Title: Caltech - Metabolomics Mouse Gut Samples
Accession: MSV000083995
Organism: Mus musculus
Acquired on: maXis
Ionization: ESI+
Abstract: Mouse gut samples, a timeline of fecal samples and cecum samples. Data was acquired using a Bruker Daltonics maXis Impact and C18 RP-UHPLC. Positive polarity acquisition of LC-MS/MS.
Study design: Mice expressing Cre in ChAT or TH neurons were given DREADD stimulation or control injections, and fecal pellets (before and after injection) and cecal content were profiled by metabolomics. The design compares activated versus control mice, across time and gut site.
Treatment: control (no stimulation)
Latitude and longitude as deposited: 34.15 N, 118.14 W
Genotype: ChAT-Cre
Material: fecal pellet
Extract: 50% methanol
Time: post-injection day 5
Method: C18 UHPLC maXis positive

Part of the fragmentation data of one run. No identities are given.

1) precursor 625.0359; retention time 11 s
MZ=393.971 intensity=3
MZ=455.987 intensity=3
MZ=475.994 intensity=3
MZ=477.989 intensity=5
MZ=540.006 intensity=12
MZ=558.017 intensity=5
MZ=622.029 intensity=100
MZ=623.032 intensity=18

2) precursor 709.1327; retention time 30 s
MZ=88.112 intensity=11
MZ=540.006 intensity=6
MZ=622.028 intensity=100
MZ=623.031 intensity=24
MZ=624.040 intensity=4
MZ=705.978 intensity=7

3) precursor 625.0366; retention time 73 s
MZ=393.970 intensity=2
MZ=475.992 intensity=2
MZ=477.989 intensity=5
MZ=540.006 intensity=12
MZ=558.017 intensity=4
MZ=622.029 intensity=100
MZ=623.032 intensity=19

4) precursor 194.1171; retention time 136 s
MZ=84.959 intensity=50
MZ=125.986 intensity=97
MZ=132.003 intensity=30
MZ=140.068 intensity=65
MZ=141.957 intensity=100
MZ=150.012 intensity=66
MZ=158.961 intensity=28
MZ=159.969 intensity=49
MZ=186.957 intensity=24
MZ=194.118 intensity=95

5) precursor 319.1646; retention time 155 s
MZ=101.059 intensity=5
MZ=119.061 intensity=13
MZ=219.111 intensity=65
MZ=220.116 intensity=14
MZ=319.164 intensity=100

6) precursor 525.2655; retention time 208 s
MZ=180.103 intensity=4
MZ=194.117 intensity=22
MZ=195.120 intensity=4
MZ=196.133 intensity=21
MZ=223.107 intensity=4
MZ=229.131 intensity=3
MZ=239.138 intensity=60
MZ=333.191 intensity=9
MZ=336.192 intensity=12
MZ=337.184 intensity=6
MZ=358.172 intensity=7
MZ=361.185 intensity=10
MZ=362.181 intensity=5
MZ=378.208 intensity=4
MZ=396.222 intensity=25
MZ=397.228 intensity=9
MZ=420.211 intensity=5
MZ=465.226 intensity=8
MZ=466.215 intensity=18
MZ=467.224 intensity=6
MZ=508.251 intensity=4
MZ=525.266 intensity=100

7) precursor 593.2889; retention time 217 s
MZ=120.079 intensity=6
MZ=129.141 intensity=7
MZ=140.069 intensity=8
MZ=148.073 intensity=10
MZ=164.070 intensity=14
MZ=166.085 intensity=8
MZ=287.137 intensity=26
MZ=305.150 intensity=6
MZ=307.164 intensity=5
MZ=311.137 intensity=58
MZ=312.144 intensity=31
MZ=313.152 intensity=18
MZ=314.159 intensity=7
MZ=452.217 intensity=100
MZ=453.221 intensity=23
MZ=454.222 intensity=10

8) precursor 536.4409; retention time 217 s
MZ=84.080 intensity=3
MZ=448.343 intensity=51
MZ=449.345 intensity=19
MZ=465.375 intensity=5
MZ=519.417 intensity=28
MZ=520.424 intensity=12
MZ=521.429 intensity=4
MZ=534.439 intensity=3
MZ=536.443 intensity=100

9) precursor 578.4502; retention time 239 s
MZ=137.057 intensity=3
MZ=171.153 intensity=4
MZ=225.121 intensity=4
MZ=430.332 intensity=6
MZ=446.782 intensity=3
MZ=448.341 intensity=21
MZ=449.348 intensity=9
MZ=542.439 intensity=7
MZ=560.438 intensity=3
MZ=561.451 intensity=3
MZ=578.454 intensity=100

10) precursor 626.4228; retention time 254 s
MZ=394.973 intensity=2
MZ=456.986 intensity=3
MZ=540.012 intensity=3
MZ=541.009 intensity=11
MZ=542.017 intensity=2
MZ=559.020 intensity=4
MZ=622.034 intensity=3
MZ=623.032 intensity=100
MZ=624.034 intensity=22

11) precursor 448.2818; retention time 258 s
MZ=110.071 intensity=100
MZ=112.086 intensity=17
MZ=116.068 intensity=9
MZ=139.048 intensity=13
MZ=156.076 intensity=86
MZ=388.291 intensity=12
MZ=406.306 intensity=69
MZ=408.324 intensity=16
MZ=446.296 intensity=11
MZ=448.278 intensity=16

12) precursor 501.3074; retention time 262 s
MZ=112.086 intensity=44
MZ=175.149 intensity=17
MZ=194.127 intensity=12
MZ=217.166 intensity=21
MZ=227.141 intensity=12
MZ=245.162 intensity=20
MZ=273.153 intensity=16
MZ=430.318 intensity=18
MZ=448.339 intensity=98
MZ=449.342 intensity=26
MZ=466.344 intensity=100
MZ=467.344 intensity=36
MZ=468.345 intensity=13
MZ=484.350 intensity=94
MZ=485.358 intensity=19
MZ=499.243 intensity=16

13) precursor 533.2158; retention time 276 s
MZ=119.085 intensity=2
MZ=142.913 intensity=2
MZ=142.937 intensity=100
MZ=144.934 intensity=3
MZ=413.267 intensity=13
MZ=415.324 intensity=3
MZ=417.237 intensity=12
MZ=418.241 intensity=2
MZ=435.243 intensity=3
MZ=530.354 intensity=2
MZ=533.214 intensity=12

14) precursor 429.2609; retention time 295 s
MZ=161.133 intensity=3
MZ=233.154 intensity=4
MZ=353.249 intensity=3
MZ=427.246 intensity=7
MZ=429.262 intensity=100

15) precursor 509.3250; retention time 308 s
MZ=121.101 intensity=6
MZ=481.251 intensity=10
MZ=509.325 intensity=100

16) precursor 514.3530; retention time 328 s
MZ=395.226 intensity=4
MZ=413.237 intensity=22
MZ=429.231 intensity=23
MZ=430.236 intensity=10
MZ=431.246 intensity=19
MZ=447.243 intensity=29
MZ=449.253 intensity=22
MZ=465.251 intensity=76
MZ=466.246 intensity=5
MZ=467.261 intensity=7
MZ=484.345 intensity=3
MZ=485.345 intensity=4
MZ=493.242 intensity=5
MZ=514.352 intensity=100

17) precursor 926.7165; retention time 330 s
MZ=908.712 intensity=1
MZ=909.708 intensity=1
MZ=926.717 intensity=100

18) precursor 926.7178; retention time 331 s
MZ=373.271 intensity=1
MZ=926.718 intensity=100

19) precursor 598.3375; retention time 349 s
MZ=159.115 intensity=5
MZ=162.053 intensity=88
MZ=163.058 intensity=14
MZ=190.048 intensity=49
MZ=208.058 intensity=100
MZ=209.060 intensity=8
MZ=227.139 intensity=6
MZ=355.262 intensity=68
MZ=356.266 intensity=16
MZ=373.271 intensity=5
MZ=437.188 intensity=5
MZ=552.161 intensity=5

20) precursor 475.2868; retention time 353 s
MZ=145.103 intensity=1
MZ=187.149 intensity=2
MZ=417.282 intensity=23
MZ=418.283 intensity=5
MZ=475.289 intensity=100

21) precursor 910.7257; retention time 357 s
MZ=910.565 intensity=2
MZ=910.609 intensity=4
MZ=910.722 intensity=100

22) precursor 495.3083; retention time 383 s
MZ=149.133 intensity=3
MZ=184.073 intensity=31
MZ=258.114 intensity=3
MZ=313.265 intensity=2
MZ=492.296 intensity=3
MZ=493.298 intensity=8
MZ=495.310 intensity=100

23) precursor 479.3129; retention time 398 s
MZ=479.252 intensity=4
MZ=479.313 intensity=100

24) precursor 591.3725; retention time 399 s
MZ=533.357 intensity=11
MZ=534.349 intensity=5
MZ=591.369 intensity=100

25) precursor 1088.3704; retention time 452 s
MZ=467.349 intensity=78
MZ=468.358 intensity=22
MZ=469.353 intensity=6
MZ=643.876 intensity=4
MZ=644.009 intensity=100
MZ=645.008 intensity=15

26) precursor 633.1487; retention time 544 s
MZ=269.001 intensity=5
MZ=633.149 intensity=100

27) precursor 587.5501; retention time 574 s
MZ=284.811 intensity=5
MZ=587.548 intensity=100

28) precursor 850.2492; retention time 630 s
MZ=149.042 intensity=9
MZ=167.054 intensity=8
MZ=223.063 intensity=29
MZ=225.042 intensity=13
MZ=266.998 intensity=11
MZ=281.052 intensity=19
MZ=285.011 intensity=20
MZ=299.060 intensity=38
MZ=300.060 intensity=16
MZ=301.060 intensity=8
MZ=341.016 intensity=18
MZ=355.070 intensity=100
MZ=356.071 intensity=44
MZ=357.065 intensity=28
MZ=359.029 intensity=34
MZ=360.029 intensity=12
MZ=371.101 intensity=40
MZ=372.104 intensity=16
MZ=373.096 intensity=12
MZ=429.086 intensity=19
MZ=430.090 intensity=11
MZ=445.115 intensity=14

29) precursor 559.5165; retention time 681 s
MZ=559.321 intensity=1
MZ=559.389 intensity=2
MZ=559.519 intensity=100

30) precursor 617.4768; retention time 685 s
MZ=125.991 intensity=3
MZ=393.969 intensity=4
MZ=413.978 intensity=6
MZ=415.974 intensity=3
MZ=457.978 intensity=6
MZ=475.993 intensity=7
MZ=477.986 intensity=10
MZ=540.002 intensity=14
MZ=558.021 intensity=8
MZ=559.517 intensity=100
MZ=560.519 intensity=27
MZ=561.528 intensity=7
MZ=615.572 intensity=4

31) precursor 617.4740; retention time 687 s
MZ=331.953 intensity=8
MZ=393.978 intensity=6
MZ=413.979 intensity=9
MZ=415.968 intensity=6
MZ=455.991 intensity=7
MZ=475.991 intensity=8
MZ=477.993 intensity=22
MZ=540.001 intensity=42
MZ=558.015 intensity=16
MZ=559.517 intensity=100
MZ=560.522 intensity=38
MZ=561.525 intensity=13
MZ=615.576 intensity=11

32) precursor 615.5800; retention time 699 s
MZ=129.986 intensity=5
MZ=615.579 intensity=100

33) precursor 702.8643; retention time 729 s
MZ=90.976 intensity=6
MZ=158.963 intensity=22
MZ=226.950 intensity=100
MZ=227.953 intensity=4
MZ=228.955 intensity=2
MZ=294.937 intensity=3
MZ=362.926 intensity=10
MZ=430.914 intensity=5
